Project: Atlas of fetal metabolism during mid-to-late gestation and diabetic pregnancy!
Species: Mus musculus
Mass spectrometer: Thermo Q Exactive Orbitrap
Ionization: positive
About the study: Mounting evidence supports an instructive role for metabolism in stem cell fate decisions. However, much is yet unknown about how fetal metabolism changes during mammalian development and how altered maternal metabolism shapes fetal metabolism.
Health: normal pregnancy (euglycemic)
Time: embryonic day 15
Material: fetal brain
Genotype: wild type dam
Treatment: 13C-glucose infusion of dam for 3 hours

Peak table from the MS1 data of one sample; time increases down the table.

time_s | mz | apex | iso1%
203 | 81.045 | 1.3e4 | -
203 | 221.086 | 1.2e4 | -
203 | 270.180 | 1.0e4 | -
206 | 246.114 | 1.2e5 | -
206 | 178.053 | 4.8e4 | -
206 | 390.222 | 4.5e4 | -
206 | 479.191 | 3.3e4 | -
206 | 264.081 | 3.3e4 | -
206 | 217.082 | 3.0e4 | -
206 | 346.073 | 2.8e4 | -
206 | 416.027 | 1.7e4 | -
206 | 391.960 | 1.7e4 | -
206 | 173.092 | 1.6e4 | -
206 | 262.143 | 1.5e4 | -
206 | 237.123 | 1.1e4 | -
206 | 267.077 | 1.1e4 | -
210 | 220.106 | 1.3e5 | -
210 | 184.096 | 1.3e5 | -
210 | 220.079 | 1.2e5 | -
210 | 220.151 | 1.0e5 | -
210 | 324.184 | 4.2e4 | -
210 | 245.118 | 3.0e4 | -
210 | 235.117 | 2.9e4 | -
210 | 173.081 | 2.4e4 | -
210 | 227.102 | 1.9e4 | -
210 | 255.145 | 1.3e4 | -
210 | 370.233 | 1.2e4 | -
210 | 84.081 | 1.1e4 | -
210 | 154.047 | 1.1e4 | -
213 | 220.206 | 9.5e4 | -
213 | 90.055 | 8.7e4 | -
213 | 182.056 | 8.6e4 | -
213 | 233.113 | 1.0e4 | -
216 | 114.055 | 1.8e5 | -
216 | 220.083 | 1.3e5 | -
216 | 220.033 | 1.0e5 | -
216 | 245.095 | 8.1e4 | 21
216 | 212.086 | 8.0e4 | -
216 | 126.066 | 3.8e4 | -
216 | 135.075 | 3.7e4 | -
